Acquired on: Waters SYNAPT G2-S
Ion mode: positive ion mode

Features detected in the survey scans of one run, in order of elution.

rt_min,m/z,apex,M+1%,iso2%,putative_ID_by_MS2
7.17,342.263,9.8e3,-,-,
7.17,261.146,8.7e3,-,-,
7.17,307.188,3.4e3,-,-,
7.17,239.163,3.4e3,-,-,
7.17,267.193,3.1e3,-,-,
7.17,263.162,2.3e3,-,-,
7.23,310.141,2.9e5,-,-,
7.23,380.276,1.4e5,-,-,
7.23,591.312,2.3e4,-,-,
7.23,357.278,2.1e4,-,-,
7.23,275.162,8.8e3,-,-,
7.23,201.164,5.1e3,-,-,
7.23,312.089,4.8e3,-,-,
7.23,219.174,3.3e3,-,-,
7.23,446.289,2.8e3,-,-,
7.23,112.076,2.6e3,-,-,
7.23,249.147,2.4e3,-,-,
7.32,359.219,1.3e5,-,-,
7.32,301.216,7.9e3,-,-,
7.32,271.188,7.1e3,-,-,
7.32,289.178,5.9e3,-,-,
7.32,177.091,3.0e3,-,-,
7.32,195.070,2.8e3,-,-,
7.37,359.182,4.7e4,-,-,
7.37,336.157,1.8e4,21,-,
7.37,319.189,1.7e4,-,-,
7.37,165.091,5.4e3,-,-,
7.37,345.240,5.0e3,21,-,
7.37,261.182,4.1e3,-,-,
7.37,203.179,2.9e3,-,-,
7.43,391.245,2.8e3,-,-,
7.51,275.161,1.9e4,16,-,
7.51,235.169,3.5e3,-,-,
7.51,449.250,3.1e3,26,-,
7.51,493.277,2.9e3,-,-,
7.51,297.144,2.4e3,-,-,
7.51,435.271,2.2e3,-,-,
7.57,433.331,1.2e4,-,-,
7.57,251.127,9.5e3,-,-,
7.57,350.253,3.7e3,30,20,
7.57,335.219,3.0e3,-,-,
7.57,323.182,2.8e3,-,-,
7.57,329.172,2.2e3,-,-,
7.65,361.234,3.6e3,-,-,
7.65,317.136,2.5e3,-,-,
7.65,357.203,2.2e3,-,-,
7.71,413.265,1.3e5,24,-,
7.71,362.266,3.2e3,-,-,
7.71,219.174,3.1e3,-,-,
7.71,197.080,2.7e3,-,-,
7.71,303.193,2.0e3,-,-,
7.79,139.988,3.7e3,13,41,
7.79,287.160,3.6e3,-,-,
7.79,189.164,3.3e3,-,-,
7.79,207.174,2.1e3,-,-,
7.85,347.255,7.8e3,-,-,
7.85,239.162,2.4e3,-,-,
7.91,337.234,2.3e4,-,-,
7.91,312.089,2.7e3,-,-,
7.91,297.241,2.0e3,-,-,
7.99,100.957,2.1e3,-,-,
8.04,289.175,9.6e3,-,-,
8.04,191.179,6.6e3,-,-,
8.04,307.188,5.6e3,22,-,
8.12,359.240,2.1e4,20,14,
8.12,332.331,6.0e3,24,-,
8.18,241.177,1.2e4,-,-,
8.59,365.135,9.1e4,18,2,
8.59,518.321,5.2e3,-,-,
8.59,269.208,3.1e3,-,-,
8.59,335.219,2.8e3,12,-,
8.65,335.125,1.6e5,-,-,
8.65,313.235,4.7e3,-,-,
8.65,149.023,4.0e3,-,-,
8.65,317.208,2.5e3,-,-,
8.73,301.141,6.2e4,-,-,
8.73,522.354,1.4e4,-,-,LPC 18:1; C26H52NO7P [M+H]+
8.73,544.336,4.6e3,28,-,
8.73,279.193,2.5e3,-,-,
8.85,504.824,2.9e3,-,-,
8.93,727.458,1.8e4,-,-,
8.93,228.232,2.4e3,-,-,
8.99,327.250,6.6e3,-,-,
8.99,283.224,5.6e3,-,-,
8.99,678.476,4.8e3,-,-,
8.99,463.302,4.2e3,-,-,
8.99,313.213,3.6e3,-,-,
8.99,369.351,3.6e3,33,-,
8.99,419.276,3.3e3,-,-,
9.07,375.250,3.6e3,-,-,
9.07,331.224,3.2e3,-,-,
9.13,350.265,2.8e3,-,-,
9.21,297.239,2.3e4,17,-,
9.21,443.333,2.3e3,-,-,
9.27,473.344,2.6e4,-,-,
9.27,429.317,1.2e4,-,-,
9.27,341.266,1.1e4,16,-,
9.27,385.291,5.3e3,-,-,
9.27,524.368,3.0e3,-,-,
9.27,399.307,2.4e3,-,-,
9.33,184.889,4.2e3,-,-,
9.33,226.951,2.6e3,-,-,
9.46,311.255,3.9e4,18,-,
9.46,355.281,2.1e4,18,-,
9.46,173.079,8.3e3,11,-,
9.46,170.097,7.6e3,15,-,
9.46,215.125,3.4e3,-,-,
9.46,301.075,2.2e3,-,-,
9.54,337.234,3.2e4,-,-,
9.54,229.141,5.4e3,-,-,
9.60,217.105,6.6e3,-,-,
9.79,325.271,1.1e4,-,-,
9.87,413.323,1.5e4,25,-,
9.87,369.297,1.3e4,21,-,
9.87,457.349,1.2e4,-,-,
9.87,501.376,6.2e3,-,-,
9.87,743.614,2.2e3,-,-,
9.87,158.964,2.0e3,-,-,
10.01,550.627,3.4e3,-,-,
10.20,427.338,2.9e3,-,-,
10.53,413.265,5.8e3,28,-,
10.53,273.167,2.6e3,-,-,
10.61,393.297,7.5e3,25,-,
11.07,441.297,3.8e3,21,-,
11.72,684.201,4.2e3,66,45,
11.78,610.183,7.4e3,63,41,
12.05,357.146,2.4e3,26,-,
12.32,766.689,2.6e3,-,-,C47H92NO6+
12.46,663.451,8.7e3,49,-,
12.46,685.433,8.5e3,37,-,
12.78,818.720,3.2e3,-,-,
12.84,467.204,4.2e3,16,-,
12.92,792.704,3.4e3,54,-,
12.98,171.149,2.3e3,-,-,
13.03,845.741,2.5e3,-,-,
13.03,279.093,2.2e3,-,-,
13.25,103.956,1.4e4,-,-,
13.25,124.087,1.2e4,-,-,
13.25,798.663,8.3e3,-,-,
13.25,144.982,7.7e3,-,-,
13.25,371.162,7.3e3,23,-,
13.25,105.954,5.9e3,-,-,
13.25,230.140,4.8e3,-,-,
13.25,146.981,4.1e3,-,-,
13.25,825.682,2.5e3,-,-,
13.25,759.647,2.1e3,-,-,
13.31,194.117,3.6e3,-,-,
13.45,141.959,4.4e3,-,-,
13.50,113.964,3.0e4,5,-,
13.50,131.930,8.9e3,-,-,
13.64,819.041,2.5e3,-,-,
13.72,369.967,2.1e3,-,-,
13.78,369.716,2.2e3,-,-,
13.92,137.988,8.3e3,9,-,
